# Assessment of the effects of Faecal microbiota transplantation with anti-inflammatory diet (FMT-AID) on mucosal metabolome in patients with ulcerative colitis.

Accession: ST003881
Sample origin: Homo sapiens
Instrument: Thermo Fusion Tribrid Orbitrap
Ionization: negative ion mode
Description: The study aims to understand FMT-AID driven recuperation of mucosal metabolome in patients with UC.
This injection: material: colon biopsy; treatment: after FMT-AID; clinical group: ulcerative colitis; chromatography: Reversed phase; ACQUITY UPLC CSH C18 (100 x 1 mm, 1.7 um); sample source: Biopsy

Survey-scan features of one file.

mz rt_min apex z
121.029 6.53 2.8e5 1
91.003 6.59 5.5e6 -
221.947 6.62 2.2e5 1
312.157 6.62 1.1e5 1
91.004 6.64 5.5e6 -
116.928 6.64 1.1e6 -
650.791 6.67 1.7e5 2
116.928 6.70 1.1e6 -
194.046 6.70 5.9e5 1
112.985 6.73 1.2e6 -
180.973 6.73 1.4e5 -
159.066 6.76 3.1e5 1
116.928 6.79 1.1e6 -
434.131 6.91 1.3e5 1
91.004 7.00 5.6e6 -
241.119 7.12 2.7e5 1
91.003 7.15 5.6e6 -
165.019 7.18 5.0e5 1
131.071 7.24 3.3e5 1
91.003 7.30 5.5e6 -
89.024 7.30 1.3e6 -
115.921 7.30 5.6e5 -
460.242 7.30 1.8e5 1
91.004 7.44 5.4e6 -
89.024 7.44 1.3e6 -
116.928 7.44 1.0e6 -
130.944 7.50 5.7e5 -
279.081 7.50 1.0e5 1
186.114 7.50 1.0e5 -
542.284 7.53 1.1e5 -
91.004 7.56 5.3e6 -
89.024 7.56 1.2e6 -
112.986 7.56 1.0e6 -
329.124 7.56 3.5e5 1
165.056 7.59 1.4e5 1
91.003 7.62 5.5e6 -
89.024 7.62 1.3e6 -
632.378 7.62 1.0e5 1
91.004 7.68 5.3e6 -
89.024 7.71 1.2e6 -
112.985 7.71 1.0e6 -
91.003 7.74 5.5e6 -
116.928 7.74 1.0e6 -
183.066 7.74 8.6e5 1
179.035 7.74 1.0e5 1
173.082 7.80 9.5e5 1
778.384 7.80 1.5e5 -
724.326 7.83 6.9e5 2
449.204 7.83 3.6e5 1
202.108 7.83 1.7e5 1
91.004 7.86 5.2e6 -
387.225 7.86 1.2e5 -
91.003 7.92 5.5e6 -
504.283 7.95 1.1e5 1
91.003 8.01 5.4e6 -
171.066 8.01 7.4e5 1
343.140 8.16 2.4e6 1
333.111 8.16 2.3e5 1
261.135 8.16 1.3e5 1
91.003 8.18 5.3e6 -
297.134 8.18 2.7e5 1
173.082 8.18 1.8e5 -
649.770 8.21 1.8e5 2
91.003 8.30 5.3e6 -
193.051 8.30 6.3e5 1
187.098 8.39 1.9e6 1
209.080 8.39 1.7e5 1
130.944 8.42 9.0e5 -
232.059 8.42 1.8e5 -
359.125 8.45 3.1e5 1
145.087 8.45 2.5e5 1
137.024 8.45 1.5e5 1
772.338 8.54 1.4e5 1
89.024 8.60 9.9e5 -
115.921 8.60 9.6e5 -
172.991 8.63 1.4e5 -
174.956 8.69 1.0e6 -
116.928 8.72 1.1e6 -
100.933 8.72 9.4e5 -
159.103 8.72 1.7e5 -
201.113 8.81 5.0e5 1
242.944 8.90 2.8e5 -
294.986 8.90 1.0e5 -
91.003 8.93 5.1e6 -
116.928 8.95 1.1e6 -
228.161 8.95 1.5e5 -
310.931 8.95 1.4e5 -
159.103 8.98 2.5e5 1
112.985 9.01 1.4e6 1
248.961 9.07 1.6e5 -
640.291 9.10 4.1e5 1
251.093 9.10 1.7e5 -
385.223 9.10 1.3e5 -
115.921 9.13 1.0e6 -
221.082 9.16 3.2e5 1
215.129 9.16 2.1e5 -
349.202 9.19 2.0e6 1
417.190 9.19 1.9e5 1
429.213 9.19 1.4e5 -
393.167 9.19 1.1e5 -
